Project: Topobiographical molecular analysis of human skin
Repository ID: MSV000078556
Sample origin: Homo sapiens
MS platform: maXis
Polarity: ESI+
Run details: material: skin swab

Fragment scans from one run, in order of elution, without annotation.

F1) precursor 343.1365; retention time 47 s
82.9114,"7.9"
105.0322,"61.4"
106.0337,"7.0"
121.0652,"6.6"
130.9727,"6.3"
163.0722,"100.0"
163.1005,"8.5"
164.0772,"15.2"
165.9732,"6.3"
169.0507,"6.3"
183.0556,"7.9"
211.0949,"5.4"
230.0424,"7.9"
275.0325,"7.3"
308.0426,"7.0"
312.9156,"7.6"
313.2111,"6.6"
315.0399,"7.9"
327.0695,"7.0"

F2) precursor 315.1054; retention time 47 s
105.0326,"59.9"
123.0398,"7.9"
133.0331,"8.3"
138.1328,"7.9"
149.0578,"100.0"
150.0589,"15.9"
151.0537,"7.5"
157.0824,"5.6"
177.0894,"17.5"
181.0330,"9.5"
238.8519,"9.1"
239.1746,"7.5"
254.0976,"7.9"
277.1766,"7.5"
279.1894,"8.3"
289.0989,"8.3"
291.0324,"7.9"
308.9855,"7.5"
313.1583,"5.6"

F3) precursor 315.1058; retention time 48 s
105.0319,"35.1"
106.0329,"10.0"
149.0202,"5.6"
149.0579,"100.0"
150.0619,"21.2"
166.8452,"5.3"
177.0894,"40.9"
178.0998,"5.9"
179.0935,"7.0"
181.1481,"5.3"
183.1040,"5.6"
193.0531,"5.6"
214.9468,"5.3"
215.0226,"6.4"
221.9045,"5.3"
233.0282,"5.3"
234.0461,"5.9"
258.0937,"7.0"
277.0773,"6.7"
288.0756,"6.7"
313.1603,"12.0"
313.3061,"5.6"

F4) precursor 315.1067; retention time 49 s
96.9899,"4.8"
105.0323,"29.9"
106.0365,"5.0"
148.9886,"5.0"
149.0577,"100.0"
150.0614,"19.8"
158.0854,"4.1"
159.0067,"5.7"
177.0891,"18.3"
178.0919,"5.0"
207.0257,"4.1"
212.0012,"4.6"
238.0689,"4.6"
238.9993,"4.4"
257.2224,"4.1"
263.2358,"4.1"
281.2094,"5.0"
286.1115,"7.0"
297.1009,"4.6"
313.1626,"10.2"

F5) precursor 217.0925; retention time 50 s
105.0317,"100.0"
117.0004,"70.6"
123.0441,"55.9"
125.0970,"76.5"
132.9001,"61.8"
138.0276,"64.7"
139.0760,"70.6"
141.0478,"64.7"
142.0531,"58.8"
146.9933,"61.8"
153.0689,"61.8"
155.0158,"61.8"
157.0771,"55.9"
170.1121,"64.7"
177.1008,"79.4"
179.0003,"55.9"
179.0695,"55.9"
195.0520,"61.8"
197.0143,"55.9"
197.0396,"67.6"
202.1006,"55.9"
202.1261,"61.8"

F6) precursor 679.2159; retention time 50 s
167.0609,"5.6"
168.8568,"6.3"
261.1079,"5.1"
319.0009,"5.8"
324.1669,"5.3"
331.3621,"7.3"
337.1025,"71.7"
338.1037,"19.2"
342.0215,"4.8"
365.1338,"100.0"
366.1398,"25.5"
367.1397,"8.1"
475.9565,"6.1"
536.0139,"5.1"
585.6992,"5.6"

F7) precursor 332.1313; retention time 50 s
98.0382,"2.8"
105.0325,"26.1"
107.0392,"2.9"
135.0379,"2.4"
135.0587,"2.7"
137.0577,"2.4"
149.0575,"100.0"
150.0620,"12.0"
151.0267,"2.6"
165.0166,"2.9"
171.0365,"2.7"
173.0523,"2.4"
215.0604,"2.7"
229.0031,"2.4"

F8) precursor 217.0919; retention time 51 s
105.0346,"100.0"
128.9827,"38.8"
132.9712,"59.2"
146.9765,"38.8"
151.1099,"44.9"
153.0936,"51.0"
157.0125,"46.9"
159.0042,"44.9"
160.9859,"40.8"
163.0407,"55.1"
165.0907,"42.9"
169.1180,"44.9"
178.9966,"40.8"
182.0832,"40.8"
188.0004,"57.1"
195.0495,"44.9"
197.0062,"89.8"
199.0037,"51.0"
200.9521,"40.8"
201.0394,"49.0"
214.9177,"44.9"
215.0184,"44.9"

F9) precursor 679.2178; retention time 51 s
215.0284,"4.3"
222.9275,"4.3"
261.1017,"4.0"
295.1167,"3.4"
331.2212,"3.4"
337.1039,"70.8"
337.1599,"4.9"
338.1038,"17.6"
339.1099,"3.8"
339.1561,"3.8"
365.1334,"100.0"
366.1393,"35.2"
367.0927,"3.6"
367.1431,"3.8"
376.0103,"4.0"
411.0360,"3.4"
427.2639,"3.8"
464.0179,"3.6"
566.5499,"5.1"

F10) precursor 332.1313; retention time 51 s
89.0532,"3.7"
105.0320,"37.2"
106.0379,"3.2"
119.8781,"3.2"
123.0420,"3.6"
145.0474,"3.4"
149.0579,"100.0"
150.0607,"20.5"
153.1231,"3.2"
197.0732,"4.6"
209.1164,"4.6"
248.0586,"3.2"
271.0411,"3.2"
295.1874,"3.9"
303.3673,"3.7"
309.9089,"3.9"
312.2372,"4.1"

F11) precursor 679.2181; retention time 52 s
105.0330,"4.1"
197.0034,"4.5"
303.0142,"3.9"
311.1982,"5.5"
315.0223,"4.1"
321.0996,"4.5"
337.1021,"54.6"
338.1053,"15.3"
364.1199,"4.3"
365.1323,"100.0"
366.1342,"24.2"
367.1367,"9.2"
446.9655,"4.1"
487.0861,"4.9"
490.0656,"4.9"
593.6802,"4.7"
635.0292,"4.7"
647.0902,"4.1"
655.4823,"3.9"

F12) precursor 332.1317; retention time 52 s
105.0322,"38.4"
106.0347,"7.6"
122.0406,"4.1"
130.8659,"3.7"
149.0582,"100.0"
150.0637,"26.2"
151.0641,"4.6"
160.9910,"4.2"
181.1160,"4.4"
205.1307,"3.9"
207.0601,"4.1"
209.1136,"4.2"
210.1556,"3.4"
218.0007,"3.9"
223.0493,"5.5"
247.0545,"3.7"
265.1361,"3.5"
273.9687,"3.7"
275.0524,"3.4"
280.1537,"4.8"
286.1353,"3.4"
311.0650,"3.4"

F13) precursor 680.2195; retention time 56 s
177.1062,"3.7"
198.8887,"3.3"
239.0916,"4.7"
259.0208,"4.3"
283.1197,"4.2"
313.1195,"3.3"
337.1029,"50.6"
338.1038,"19.7"
339.1058,"5.8"
340.1086,"3.2"
348.9467,"4.3"
365.0233,"4.3"
365.1327,"100.0"
366.1347,"26.5"
367.1440,"7.0"
398.1235,"3.8"
437.0008,"3.7"
473.0464,"3.5"
503.0281,"3.8"
538.5349,"5.2"
641.0805,"3.3"
677.4438,"3.5"

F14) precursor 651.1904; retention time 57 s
105.0289,"5.0"
176.8919,"4.0"
194.9937,"3.8"
305.2087,"3.8"
308.1473,"4.4"
309.1323,"3.8"
337.1016,"100.0"
338.1044,"10.0"
339.1103,"11.2"
352.9469,"3.8"
360.1811,"4.0"
365.1313,"3.2"
537.6770,"4.4"
567.0325,"3.8"
610.9820,"4.4"

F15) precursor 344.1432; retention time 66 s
91.0510,"3.2"
105.0312,"27.7"
106.0373,"10.7"
109.0790,"3.7"
114.1066,"4.2"
123.0330,"3.7"
133.9909,"4.0"
145.0712,"3.4"
149.0541,"3.7"
163.0730,"100.0"
164.0779,"28.4"
165.0809,"3.2"
189.1304,"3.7"
214.0759,"3.7"
225.1383,"3.7"
237.0605,"3.2"
242.0177,"3.7"
269.0837,"3.2"
283.0224,"3.0"
286.0810,"3.4"
310.1990,"3.0"
328.2063,"3.5"

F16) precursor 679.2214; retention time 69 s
181.0784,"5.2"
213.0998,"4.2"
239.0946,"4.2"
249.0145,"3.8"
268.8980,"3.5"
286.9798,"3.8"
331.1993,"4.0"
337.0064,"3.8"
337.1012,"63.1"
338.1087,"12.1"
339.1068,"6.9"
365.1338,"100.0"
366.1365,"28.0"
367.1386,"5.5"
368.1331,"3.3"
377.0285,"4.3"
436.9966,"3.3"
500.0537,"4.0"
545.0784,"3.3"
581.5399,"3.5"
605.2407,"3.5"
606.0725,"3.8"

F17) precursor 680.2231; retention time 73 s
167.0661,"5.7"
188.0658,"5.1"
204.0500,"5.7"
224.9864,"6.0"
227.0907,"5.3"
229.0875,"4.9"
261.0984,"5.3"
262.1146,"4.2"
333.1815,"6.2"
337.1023,"58.7"
338.1115,"11.5"
339.1121,"4.4"
365.1331,"100.0"
365.1981,"5.1"
366.1371,"24.5"
367.1414,"8.2"
428.8969,"7.9"
507.0359,"5.5"
519.0278,"5.7"
621.3309,"4.6"
632.5765,"5.3"
676.9058,"5.1"

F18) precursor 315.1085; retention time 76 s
105.0313,"42.7"
105.0716,"4.1"
106.0373,"18.0"
149.0577,"100.0"
150.0602,"22.9"
154.9118,"4.1"
158.0029,"3.9"
164.0806,"5.1"
166.0602,"4.1"
167.1046,"4.1"
177.0906,"17.6"
178.0905,"6.1"
183.0959,"3.9"
199.0709,"6.3"
222.0881,"3.9"
237.0974,"3.9"
279.1593,"3.9"
295.2839,"3.9"
313.1581,"5.3"

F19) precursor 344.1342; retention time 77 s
105.0320,"33.5"
105.0696,"3.8"
106.0352,"10.2"
145.0378,"3.4"
162.0648,"4.5"
163.0733,"100.0"
163.1118,"3.6"
164.0766,"7.3"
225.1414,"3.8"
291.1883,"3.4"
301.0445,"3.9"
304.0948,"3.6"

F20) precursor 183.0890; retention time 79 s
97.9664,"100.0"
105.0656,"13.7"
109.0106,"13.0"
113.9608,"25.5"
118.9417,"25.5"
119.0502,"13.7"
121.0623,"19.3"
123.0433,"26.7"
123.0795,"19.9"
141.0526,"14.9"
141.9566,"52.2"
142.9578,"13.7"
145.0168,"13.7"
150.0560,"16.2"
154.9911,"14.9"
157.0548,"15.5"
159.9687,"26.7"
163.9356,"17.4"
165.0891,"14.3"
166.0065,"14.3"
167.1021,"14.3"
181.0799,"20.5"

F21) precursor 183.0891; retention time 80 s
93.0667,"20.0"
95.9744,"15.6"
97.0663,"18.5"
97.9669,"100.0"
98.9637,"26.7"
116.9789,"21.5"
121.1030,"18.5"
127.0481,"18.5"
131.9748,"17.8"
136.9461,"17.0"
141.9573,"31.9"
143.9266,"15.6"
143.9827,"18.5"
145.0498,"19.3"
145.0953,"16.3"
146.9355,"16.3"
159.9623,"30.4"
165.0865,"43.7"
167.1047,"31.9"
173.0629,"21.5"
176.8127,"17.8"
181.0876,"20.7"

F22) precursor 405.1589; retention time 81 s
105.0299,"6.5"
123.0133,"8.3"
125.0936,"7.4"
129.0233,"7.4"
148.0413,"7.4"
165.0447,"13.3"
181.0497,"19.4"
185.0461,"6.5"
199.0593,"16.1"
217.0728,"13.9"
221.1115,"6.5"
245.0668,"100.0"
246.0700,"14.8"
247.0652,"8.6"
251.0454,"7.4"
263.0776,"30.6"
292.0847,"7.1"
341.1598,"10.2"
351.1116,"7.1"
359.1686,"19.1"
363.1719,"8.0"
383.2267,"10.2"

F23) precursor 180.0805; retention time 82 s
107.0866,"33.8"
111.0418,"31.0"
118.0450,"35.2"
118.9374,"31.0"
123.0420,"35.2"
125.0615,"29.6"
125.0955,"63.4"
139.9626,"26.8"
141.0219,"31.0"
141.9575,"49.3"
143.1034,"100.0"
144.1079,"32.4"
155.0371,"35.2"
159.9647,"53.5"
162.0749,"32.4"
168.0801,"46.5"
169.0455,"29.6"
171.0839,"97.2"
172.0808,"28.2"
172.7936,"38.0"
178.0679,"28.2"
178.0908,"59.1"

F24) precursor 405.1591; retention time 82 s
125.0970,"8.0"
129.0232,"7.7"
137.0269,"8.0"
141.0158,"8.4"
143.1049,"7.1"
145.0425,"7.1"
149.0615,"9.0"
155.0347,"12.2"
163.0714,"18.3"
173.0460,"12.9"
181.0540,"14.8"
199.0634,"22.5"
217.0735,"12.9"
227.0574,"12.5"
245.0681,"100.0"
246.0718,"12.2"
263.0785,"42.8"
339.1559,"9.0"
341.1635,"18.0"
359.1673,"23.2"
360.1751,"16.4"
365.1295,"7.7"

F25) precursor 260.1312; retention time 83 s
118.0479,"6.1"
123.0817,"4.8"
125.0921,"9.6"
126.0952,"5.2"
127.0503,"6.6"
129.0210,"5.5"
143.1056,"25.0"
144.1061,"5.5"
155.9777,"5.2"
162.0857,"6.1"
171.0849,"18.7"
173.0210,"6.6"
180.0891,"100.0"
181.0883,"5.2"
187.0420,"5.2"
201.1042,"6.4"
215.0312,"5.0"
217.0742,"20.5"
228.0023,"6.4"
243.0305,"8.4"
243.1698,"5.5"
245.0679,"10.5"

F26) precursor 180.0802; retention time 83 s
90.0107,"17.2"
107.0833,"27.8"
108.9955,"16.6"
111.0061,"15.9"
118.0413,"15.2"
123.0067,"16.6"
129.0255,"18.5"
132.9666,"13.9"
136.0610,"19.9"
141.0856,"13.9"
141.9575,"28.5"
143.1034,"48.3"
147.0395,"13.9"
155.0356,"16.6"
159.0794,"19.2"
162.0770,"17.9"
163.1270,"16.6"
167.0173,"14.6"
171.0846,"100.0"
172.0912,"15.9"
173.0866,"19.9"
174.8354,"15.2"

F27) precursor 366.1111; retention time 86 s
105.0329,"55.0"
108.9732,"47.5"
125.0926,"60.0"
168.9931,"45.0"
183.0088,"50.0"
183.1017,"52.5"
205.0750,"45.0"
207.0361,"70.0"
208.0883,"60.0"
209.0715,"100.0"
211.1048,"47.5"
236.0822,"47.5"
243.0991,"42.5"
244.1070,"55.0"
245.0709,"52.5"
286.0611,"65.0"
287.1617,"62.5"
293.0845,"52.5"
303.0904,"37.5"
347.1358,"72.5"
364.0964,"37.5"

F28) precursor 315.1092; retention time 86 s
105.0315,"41.8"
106.0330,"4.7"
142.9503,"4.3"
149.0581,"100.0"
150.0589,"12.1"
151.0659,"4.3"
157.0797,"4.7"
158.0654,"6.3"
163.1092,"5.1"
177.0881,"25.3"
183.0953,"7.2"
199.0565,"4.3"
215.1158,"4.9"
237.0822,"6.0"
255.0460,"4.5"
263.0617,"5.4"
285.1035,"4.5"
294.2975,"4.3"
310.0663,"4.5"
313.1561,"5.1"

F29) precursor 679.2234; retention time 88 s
105.0309,"5.7"
160.9833,"4.2"
194.8827,"4.0"
219.0881,"4.2"
336.0108,"4.9"
337.1035,"45.5"
338.1061,"10.8"
339.1101,"4.2"
365.1328,"100.0"
365.8100,"4.2"
366.1373,"22.8"
575.6721,"4.2"
585.1943,"4.4"
612.0981,"4.7"
622.1389,"4.9"

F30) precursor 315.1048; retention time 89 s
105.0312,"38.5"
107.0359,"6.2"
123.0397,"4.8"
149.0578,"100.0"
150.0582,"20.3"
151.0634,"4.6"
177.0890,"20.0"
178.0944,"4.8"
187.0012,"4.4"
190.0696,"6.5"
200.9294,"4.8"
270.1057,"4.6"
272.8770,"5.5"
279.0000,"4.4"
313.1592,"5.1"

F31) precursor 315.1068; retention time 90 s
105.0319,"30.3"
106.0348,"7.9"
123.0442,"3.8"
149.0578,"100.0"
150.0617,"19.2"
151.0634,"4.6"
164.0399,"4.0"
177.0898,"7.9"
183.0973,"2.6"
185.1056,"4.0"
246.0491,"4.4"
253.0970,"3.8"
269.0121,"4.4"
275.0192,"3.8"
293.0674,"3.8"
296.3019,"5.1"
313.1595,"8.1"

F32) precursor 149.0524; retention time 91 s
104.8537,"14.6"
105.0327,"100.0"
110.0071,"14.0"
116.0304,"13.4"
124.0010,"13.4"
127.0481,"12.2"
130.0461,"15.2"
131.9895,"11.6"
134.0141,"11.6"
142.9978,"29.3"
147.0657,"17.1"

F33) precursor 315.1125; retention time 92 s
89.0006,"4.0"
105.0324,"31.1"
106.0365,"12.9"
149.0583,"100.0"
150.0612,"15.2"
151.0732,"3.6"
177.0909,"11.9"
177.1829,"4.2"
178.0956,"5.7"
198.0596,"3.8"
248.9047,"3.8"
251.0296,"4.9"
254.2054,"3.8"
257.0822,"4.4"
271.1130,"4.8"
295.0825,"3.8"
297.1489,"3.8"
313.1580,"10.7"

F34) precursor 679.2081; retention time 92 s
99.0923,"4.7"
105.0330,"5.9"
119.0372,"4.9"
194.9521,"5.2"
294.0146,"4.9"
337.1037,"62.9"
338.1088,"8.4"
339.0997,"4.2"
340.1344,"4.9"
351.0036,"5.4"
365.1333,"100.0"
366.0458,"4.9"
366.1362,"37.1"
367.1467,"7.4"
400.0778,"4.9"
422.1873,"4.7"
464.1165,"5.2"
522.1306,"5.7"
584.3820,"5.9"
617.6543,"6.4"
633.2279,"3.2"
675.5410,"5.2"

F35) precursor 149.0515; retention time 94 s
105.0324,"100.0"
118.0371,"40.4"
125.0304,"42.3"
128.9488,"36.6"
131.9987,"38.4"
147.0585,"38.4"

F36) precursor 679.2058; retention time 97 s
163.0737,"3.9"
215.0167,"3.9"
217.1121,"4.3"
260.9057,"3.9"
287.0472,"3.9"
336.0545,"5.2"
336.9043,"5.2"
337.1026,"54.6"
338.1040,"10.1"
339.1087,"4.8"
351.0668,"4.7"
365.1327,"100.0"
365.1949,"4.1"
366.1339,"20.2"
367.1359,"11.2"
383.0885,"4.1"
394.9997,"4.5"
400.0299,"4.1"
411.1125,"4.3"
494.6711,"4.8"
538.0090,"4.5"
660.0353,"5.0"

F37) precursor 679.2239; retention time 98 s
123.0441,"5.5"
153.0443,"6.1"
163.0787,"8.2"
179.0322,"5.1"
223.0639,"5.7"
232.8885,"4.2"
243.2380,"4.0"
246.0304,"4.4"
337.1019,"37.8"
338.1025,"7.0"
339.1074,"4.6"
348.0558,"4.0"
365.1334,"100.0"
366.1347,"28.7"
367.1320,"5.9"
498.5254,"4.2"
525.0464,"4.4"
530.6648,"4.2"
576.9557,"4.0"
583.0318,"4.0"
647.5399,"4.2"
657.4481,"4.2"

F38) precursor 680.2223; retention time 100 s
168.9551,"4.2"
173.0446,"3.8"
183.0287,"5.6"
221.9846,"4.4"
277.9716,"4.4"
310.0769,"3.8"
337.1019,"46.6"
338.1069,"8.2"
338.1500,"3.8"
339.1061,"6.6"
353.1188,"4.8"
365.1322,"100.0"
366.1338,"18.9"
367.1355,"6.6"
422.9597,"4.4"
523.1988,"4.6"
567.0516,"4.2"
651.5636,"3.8"

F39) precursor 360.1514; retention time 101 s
99.9591,"5.4"
105.0320,"66.0"
105.0717,"5.7"
121.9638,"5.4"
123.0442,"9.7"
125.0926,"5.9"
137.0950,"7.3"
151.0904,"5.7"
162.9874,"5.7"
163.0728,"100.0"
164.0760,"23.7"
183.0987,"6.5"
221.1116,"5.9"
259.0465,"6.2"
278.0810,"5.9"
280.8362,"5.9"
283.0128,"7.0"
287.1484,"6.2"
301.0344,"5.7"
317.0157,"5.4"
321.1031,"5.7"
356.1290,"7.0"

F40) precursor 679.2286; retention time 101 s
144.1484,"4.6"
175.9703,"4.8"
192.0344,"5.5"
324.1133,"5.0"
337.1032,"56.7"
338.1039,"19.4"
339.1106,"5.3"
365.1332,"100.0"
365.2321,"4.3"
366.1363,"29.7"
367.1362,"11.2"
434.0549,"4.8"
439.0688,"5.3"
439.5272,"6.4"
443.1359,"4.3"
465.1362,"4.3"
469.5589,"5.5"
643.2468,"6.4"
652.0760,"6.0"

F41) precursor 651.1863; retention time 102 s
127.0033,"4.0"
211.0239,"3.6"
233.0070,"4.7"
295.0551,"4.0"
313.1969,"4.1"
315.9968,"4.1"
335.1622,"3.8"
337.1015,"100.0"
338.1052,"27.5"
339.1072,"13.4"
350.9625,"4.0"
366.9554,"5.1"
399.1198,"3.6"
404.9879,"3.8"
407.0310,"4.3"
424.0479,"3.6"
481.5684,"3.8"
495.1089,"3.8"
592.1404,"3.6"
635.1842,"3.6"

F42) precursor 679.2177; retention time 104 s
181.0331,"5.9"
230.0455,"4.7"
275.0326,"4.9"
337.1031,"84.1"
337.9818,"8.0"
338.1093,"33.3"
339.1125,"4.9"
360.1700,"4.7"
363.0818,"4.4"
365.1329,"100.0"
366.1362,"39.6"
367.1422,"5.6"
370.2726,"4.4"
396.8632,"4.9"
464.9821,"5.6"
506.0114,"5.2"
573.1421,"4.4"
573.4991,"4.4"
588.6240,"6.6"
617.1208,"5.2"
658.2747,"5.2"
660.0459,"4.7"

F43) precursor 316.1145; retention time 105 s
105.0324,"35.5"
111.0481,"5.2"
123.0442,"7.4"
149.0581,"100.0"
150.0613,"10.9"
150.9780,"4.9"
151.0627,"7.8"
167.0378,"4.3"
177.0906,"16.9"
178.0917,"7.0"
183.0959,"4.9"
196.0502,"4.9"
203.1025,"3.9"
243.0986,"3.9"
262.0212,"3.9"
268.9568,"4.3"
274.0443,"4.7"
278.9270,"4.3"
280.2734,"4.7"
287.0506,"3.9"
309.0519,"4.5"
314.2710,"3.9"

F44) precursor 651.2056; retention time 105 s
144.1174,"5.3"
182.9991,"5.5"
249.1087,"5.3"
253.0086,"5.3"
304.9761,"5.3"
311.1350,"4.8"
313.1864,"5.5"
337.1021,"100.0"
338.1054,"33.6"
339.1068,"8.4"
365.1317,"10.8"
409.9886,"5.0"
411.0762,"4.8"
417.0556,"6.0"
423.1191,"4.8"
434.9004,"5.0"
441.1001,"4.6"
444.0991,"5.0"
459.9283,"5.8"
537.1655,"4.8"
568.5295,"4.6"

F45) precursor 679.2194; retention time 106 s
203.0373,"3.8"
203.9931,"3.4"
243.1016,"4.5"
295.2054,"4.1"
316.9411,"3.6"
327.0442,"3.6"
337.1017,"49.4"
338.1042,"15.6"
338.6654,"3.6"
339.1060,"3.4"
363.9072,"3.6"
365.1327,"100.0"
366.1336,"23.4"
367.1345,"3.2"
415.0441,"5.2"
417.0799,"4.3"
425.1867,"3.4"
484.0016,"3.9"
581.1276,"3.4"
592.1500,"3.4"

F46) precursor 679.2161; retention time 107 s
163.0733,"3.8"
228.9008,"3.6"
243.0923,"4.0"
249.1400,"4.3"
307.7530,"4.2"
337.1020,"46.4"
338.1064,"19.0"
339.0058,"3.8"
339.1161,"3.8"
356.2376,"3.6"
365.1325,"100.0"
366.1381,"27.8"
367.1384,"7.8"
367.3668,"4.0"
411.0035,"4.2"
419.1125,"4.3"
455.9969,"4.3"
503.5721,"3.8"
517.0953,"4.3"
543.0889,"3.8"
547.9926,"4.7"
549.1241,"4.7"

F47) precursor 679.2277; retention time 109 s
105.0324,"3.5"
165.0549,"2.9"
223.0016,"2.9"
237.1128,"2.8"
251.0547,"2.9"
263.8781,"2.9"
266.9747,"3.2"
304.9864,"3.7"
328.2065,"2.9"
337.1027,"51.2"
337.1962,"2.9"
338.1059,"17.2"
364.1500,"3.1"
365.1332,"100.0"
366.1359,"28.0"
367.1418,"10.3"
409.0912,"2.9"
421.1460,"2.8"
481.3284,"3.4"
506.5345,"3.5"
600.1597,"3.2"
636.6682,"3.5"

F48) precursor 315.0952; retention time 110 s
105.0318,"26.2"
135.0078,"5.1"
137.0530,"4.9"
137.0926,"4.0"
143.1072,"4.2"
149.0581,"100.0"
150.0609,"15.9"
151.0634,"4.2"
177.0892,"28.1"
178.0865,"4.0"
224.0866,"4.9"
245.0740,"4.0"
251.1020,"4.7"
263.8975,"4.7"
268.0673,"5.3"
272.0369,"4.7"
279.1394,"6.3"
290.9722,"5.1"
291.0323,"4.7"
294.0212,"4.2"
297.0186,"5.1"
313.1589,"14.6"

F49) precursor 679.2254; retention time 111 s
105.0288,"6.9"
109.0583,"4.3"
136.9623,"3.9"
157.0472,"5.2"
245.0740,"3.7"
264.9773,"3.7"
271.0802,"3.9"
319.8679,"3.9"
337.1025,"44.8"
338.1027,"5.9"
339.1014,"4.3"
341.0699,"4.1"
346.8477,"3.9"
355.0003,"4.3"
365.1332,"100.0"
365.1823,"3.9"
366.1355,"27.4"
367.1351,"7.8"
396.1345,"4.3"
443.1609,"4.1"
591.1006,"4.6"
636.1315,"3.7"

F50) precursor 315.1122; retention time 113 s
105.0316,"43.7"
106.0324,"9.3"
116.0261,"4.3"
116.9639,"4.0"
149.0585,"100.0"
150.0591,"16.0"
151.0635,"4.0"
177.0894,"11.5"
199.0850,"4.3"
215.0284,"4.9"
215.1450,"3.8"
217.0594,"4.3"
234.8985,"3.8"
237.1128,"3.8"
241.1341,"5.3"
248.9016,"4.5"
256.0250,"4.0"
258.0522,"4.0"
264.0720,"3.8"
296.0977,"4.7"
313.1583,"11.9"
313.2901,"3.8"

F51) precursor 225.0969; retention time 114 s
100.9414,"26.8"
105.0330,"45.1"
109.0978,"33.8"
115.0346,"28.2"
128.0608,"32.4"
130.0415,"28.2"
141.0939,"38.0"
149.0518,"31.0"
149.0874,"36.6"
163.0052,"28.2"
163.0407,"31.0"
163.1067,"39.4"
177.0559,"28.2"
177.1088,"31.0"
178.9764,"32.4"
179.0695,"60.6"
180.1353,"28.2"
204.9570,"29.6"
207.0965,"53.5"
207.1373,"35.2"
212.9809,"31.0"
223.0904,"100.0"

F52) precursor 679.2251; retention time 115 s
97.0232,"4.6"
149.0566,"4.0"
201.0337,"4.0"
231.0385,"4.2"
300.0554,"4.0"
337.1022,"70.7"
338.0146,"4.6"
338.1040,"21.5"
339.1091,"5.2"
365.1332,"100.0"
366.1356,"34.7"
367.1916,"5.2"
437.0340,"4.4"
468.0781,"4.2"
486.9674,"4.0"
517.0411,"4.4"
525.1058,"4.0"
525.6253,"4.2"
533.0814,"4.2"
578.6286,"4.4"
592.1937,"4.4"
641.1761,"4.0"

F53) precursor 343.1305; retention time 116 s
103.0537,"5.0"
105.0318,"61.4"
106.0358,"4.8"
117.0649,"5.0"
124.0452,"4.4"
139.0878,"4.4"
162.1609,"4.0"
163.0730,"100.0"
164.0781,"12.5"
165.0853,"4.6"
167.0301,"4.4"
195.0964,"4.2"
222.0318,"4.6"
225.1146,"4.4"
246.0866,"4.0"
248.0867,"4.4"
255.0353,"4.4"
257.0726,"4.4"
268.0836,"4.0"
280.0570,"4.2"
285.2849,"5.0"
300.9997,"4.2"

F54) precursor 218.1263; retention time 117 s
95.0844,"5.3"
99.0421,"11.5"
105.0288,"8.9"
119.0831,"5.8"
125.0603,"6.0"
127.0772,"5.3"
129.0548,"6.0"
141.0866,"10.8"
144.0816,"5.3"
153.0861,"5.5"
153.1254,"5.8"
155.1043,"12.0"
165.0881,"20.9"
167.1072,"9.4"
183.0999,"100.0"
184.1021,"16.6"
184.1304,"5.5"
185.1164,"6.7"
192.0371,"6.0"
195.0438,"5.8"
201.0872,"5.3"
207.0542,"6.0"

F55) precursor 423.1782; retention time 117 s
117.9550,"5.0"
131.0842,"4.8"
148.9789,"5.3"
160.9833,"5.0"
165.0932,"4.8"
183.0582,"5.8"
217.0153,"5.5"
223.0913,"100.0"
224.0953,"15.8"
225.1071,"34.6"
244.0883,"6.3"
250.0745,"3.8"
257.2447,"6.5"
321.1421,"5.5"
326.0813,"5.5"
335.0729,"5.5"
341.0515,"4.8"
356.1024,"5.8"

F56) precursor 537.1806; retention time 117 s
149.0954,"4.3"
216.0616,"3.9"
223.0897,"7.4"
224.0925,"10.4"
225.1066,"7.2"
239.1284,"4.1"
242.1075,"3.9"
257.0821,"4.6"
325.0625,"4.8"
329.0355,"4.1"
336.7144,"4.4"
337.1017,"100.0"
338.1070,"22.9"
339.1010,"9.2"
339.1396,"6.3"
341.1139,"4.3"
365.1285,"6.7"
417.1164,"4.3"
481.0972,"4.1"
499.3337,"4.8"
517.1812,"3.9"
519.2722,"4.4"

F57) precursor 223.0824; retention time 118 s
106.0316,"25.3"
123.0419,"27.7"
131.0864,"41.0"
134.0910,"27.7"
134.9547,"27.7"
135.0470,"35.0"
138.0416,"35.0"
139.1065,"26.5"
150.0972,"25.3"
153.0467,"38.6"
156.0596,"26.5"
161.1321,"27.7"
162.1279,"32.5"
172.1120,"25.3"
187.0963,"25.3"
205.0820,"49.4"
206.0820,"28.9"
206.1283,"30.1"
207.1355,"36.2"
208.0997,"33.7"
217.0797,"25.3"
221.0759,"100.0"

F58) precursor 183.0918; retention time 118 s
97.9671,"15.9"
99.0424,"12.0"
99.0803,"16.3"
100.0445,"10.5"
107.0412,"11.2"
121.0993,"9.3"
123.0772,"36.8"
125.0581,"100.0"
127.0727,"15.1"
131.0864,"10.5"
137.0942,"38.4"
138.0945,"12.8"
140.0359,"10.1"
141.0898,"23.6"
147.0813,"14.7"
151.0340,"10.1"
155.1035,"45.3"
161.0311,"9.3"
163.0736,"11.2"
165.0901,"53.9"
166.0899,"9.3"
167.1075,"29.8"

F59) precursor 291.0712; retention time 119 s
91.0522,"9.5"
107.0124,"8.3"
109.0644,"7.7"
110.9725,"7.7"
111.0396,"10.4"
115.0529,"14.7"
123.0429,"50.9"
124.0451,"8.0"
139.0366,"100.0"
140.0379,"13.2"
143.0467,"10.7"
147.0409,"16.9"
151.0364,"18.4"
161.0614,"7.7"
163.0394,"12.0"
165.0529,"33.7"
181.0475,"10.1"
189.0559,"10.7"
207.0650,"23.0"
249.0715,"9.5"
251.0892,"8.3"
274.0736,"11.7"

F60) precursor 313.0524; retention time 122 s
99.0823,"7.4"
105.0316,"21.0"
117.0541,"6.2"
123.0419,"6.8"
135.0378,"5.9"
141.0430,"5.7"
149.0153,"9.1"
149.0577,"100.0"
150.0606,"11.9"
153.0836,"5.4"
165.0523,"6.8"
174.9904,"7.1"
177.0823,"7.1"
201.0590,"5.7"
253.0199,"5.7"
259.0847,"5.7"
263.0487,"6.5"
270.0435,"6.5"
271.0212,"5.4"
281.1093,"5.7"
291.0797,"6.2"
311.1482,"7.1"

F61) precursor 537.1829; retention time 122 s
123.0419,"5.2"
136.0099,"5.2"
139.0374,"9.4"
159.0242,"4.7"
208.0939,"5.0"
225.1443,"5.2"
235.0568,"5.0"
248.0972,"5.0"
271.8303,"5.0"
283.0995,"5.2"
291.0843,"9.2"
295.1301,"5.7"
301.1272,"5.4"
303.0873,"8.0"
304.1050,"5.0"
337.1032,"100.0"
338.1038,"21.9"
341.1469,"5.9"
365.1376,"13.7"
366.1482,"5.2"
379.0695,"5.7"
392.0573,"5.0"

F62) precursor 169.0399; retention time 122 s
97.0251,"4.7"
105.9723,"5.5"
108.0909,"5.5"
109.0261,"17.3"
109.0652,"7.8"
109.0978,"4.7"
111.0055,"13.3"
119.0545,"4.4"
123.0798,"4.4"
126.0282,"20.7"
127.1019,"5.1"
130.0052,"4.4"
131.0387,"5.1"
141.0528,"100.0"
142.0590,"6.6"
147.0488,"5.5"
148.0171,"4.9"
149.0906,"5.5"
151.0368,"4.4"
151.0767,"5.3"
152.1111,"8.5"
153.0148,"5.1"

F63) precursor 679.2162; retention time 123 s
123.0442,"4.6"
175.0432,"3.4"
181.0437,"3.4"
197.0368,"5.0"
245.0771,"3.8"
291.0866,"3.8"
292.0813,"4.2"
311.0438,"3.7"
337.1012,"58.4"
338.1066,"10.7"
339.1101,"5.7"
341.1434,"3.4"
365.1335,"100.0"
366.1385,"23.8"
367.1410,"6.2"
368.1523,"4.0"
407.0190,"4.3"
433.0573,"3.7"
469.1454,"3.4"
535.5723,"4.3"
550.2197,"4.6"
586.5369,"4.0"
